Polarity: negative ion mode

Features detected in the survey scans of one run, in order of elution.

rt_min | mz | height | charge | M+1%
16.78 | 881.638 | 2.1e1 | - | -
16.78 | 867.658 | 1.5e1 | - | -
16.78 | 884.669 | 1.3e1 | - | -
16.78 | 904.666 | 4.3e1 | - | -
16.78 | 790.538 | 3.9e1 | - | -
16.78 | 885.670 | 3.1e1 | - | -
16.78 | 910.702 | 2.6e1 | - | -
16.78 | 219.841 | 2.4e1 | - | -
16.78 | 797.553 | 1.8e1 | - | -
16.79 | 1078.807 | 4.8e1 | - | -
16.79 | 919.662 | 4.7e1 | - | -
16.79 | 1163.844 | 1.4e1 | - | -
16.79 | 102.930 | 1.2e1 | - | -
16.80 | 694.528 | 3.2e1 | - | -
16.80 | 941.682 | 1.7e1 | - | -
16.81 | 1137.830 | 3.3e1 | - | -
16.81 | 1131.822 | 2.6e1 | - | -
16.81 | 221.844 | 2.2e1 | - | -
16.81 | 787.609 | 2.1e1 | - | -
16.81 | 673.487 | 1.9e1 | - | -
16.81 | 946.668 | 1.5e1 | - | -
16.82 | 790.549 | 5.2e1 | - | -
16.82 | 667.499 | 3.1e1 | - | -
16.82 | 939.692 | 2.0e1 | - | -
16.82 | 1155.814 | 1.9e1 | - | -
16.82 | 1145.807 | 1.5e1 | - | -
16.83 | 831.608 | 4.6e1 | - | -
16.83 | 923.696 | 4.3e1 | - | -
16.83 | 1139.818 | 3.0e1 | - | -
16.83 | 925.207 | 2.9e1 | - | -
16.83 | 977.703 | 2.1e1 | - | -
16.83 | 489.365 | 1.8e1 | - | -
16.84 | 931.665 | 4.2e1 | - | -
16.84 | 423.328 | 3.4e1 | - | -
16.84 | 725.526 | 2.9e1 | - | -
16.84 | 1061.752 | 2.0e1 | - | -
16.84 | 1151.791 | 1.9e1 | - | -
16.84 | 700.500 | 4.2e1 | - | -
16.84 | 728.494 | 3.0e1 | - | -
16.84 | 993.735 | 2.5e1 | - | -
16.84 | 1007.722 | 1.9e1 | - | -
16.85 | 727.508 | 5.1e1 | - | -
16.85 | 199.806 | 5.1e1 | - | -
16.85 | 872.669 | 4.6e1 | - | -
16.85 | 485.292 | 4.0e1 | - | -
16.85 | 709.525 | 2.5e1 | - | -
16.85 | 1148.820 | 2.4e1 | - | -
16.85 | 639.492 | 2.4e1 | - | -
16.85 | 1104.799 | 2.3e1 | - | -
16.85 | 234.810 | 1.5e1 | - | -
16.86 | 541.415 | 5.0e1 | - | -
16.86 | 817.588 | 4.6e1 | - | -
16.86 | 523.354 | 4.5e1 | - | -
16.86 | 899.663 | 4.5e1 | - | -
16.86 | 466.339 | 4.0e1 | - | -
16.86 | 1051.774 | 3.5e1 | - | -
16.86 | 773.564 | 2.9e1 | - | -
16.86 | 924.701 | 2.6e1 | - | -
16.86 | 932.668 | 2.4e1 | - | -
16.86 | 1022.758 | 1.8e1 | - | -
16.86 | 994.691 | 1.4e1 | - | -
16.87 | 930.688 | 4.4e1 | - | -
16.87 | 693.534 | 3.9e1 | - | -
16.87 | 797.590 | 2.7e1 | - | -
16.87 | 1073.791 | 2.5e1 | - | -
16.88 | 845.607 | 5.1e1 | - | -
16.88 | 117.923 | 4.8e1 | - | -
16.88 | 832.612 | 4.3e1 | - | -
16.88 | 527.433 | 3.6e1 | 1 | 56
16.88 | 1149.815 | 3.6e1 | 1 | 68
16.88 | 991.729 | 3.1e1 | - | -
16.88 | 1021.723 | 2.9e1 | - | -
16.88 | 978.726 | 2.3e1 | - | -
16.88 | 905.684 | 1.9e1 | - | -
16.89 | 485.274 | 4.4e1 | - | -
16.89 | 219.845 | 2.3e1 | - | -
16.89 | 1078.812 | 4.9e1 | - | -
16.89 | 885.673 | 3.9e1 | 1 | 51
16.89 | 656.508 | 3.8e1 | - | -
16.89 | 439.350 | 3.7e1 | - | -
16.90 | 101.932 | 4.7e1 | - | -
16.90 | 681.503 | 3.3e1 | - | -
16.90 | 874.679 | 3.3e1 | - | -
16.90 | 1147.826 | 2.8e1 | - | -
16.91 | 899.651 | 5.0e1 | - | -
16.91 | 199.849 | 4.9e1 | - | -
16.91 | 113.925 | 4.7e1 | - | -
16.91 | 918.670 | 4.0e1 | - | -
16.91 | 132.865 | 2.6e1 | - | -
16.91 | 914.678 | 2.5e1 | - | -
16.91 | 1140.781 | 2.5e1 | - | -
16.91 | 726.518 | 2.1e1 | - | -
16.91 | 1177.804 | 1.8e1 | - | -
16.91 | 123.899 | 1.4e1 | - | -
16.92 | 1121.817 | 3.4e1 | - | -
16.92 | 325.186 | 1.8e1 | - | -
16.92 | 965.741 | 1.8e1 | - | -
16.93 | 817.595 | 3.4e1 | - | -
16.93 | 900.643 | 2.7e1 | - | -
16.93 | 695.506 | 2.6e1 | - | -
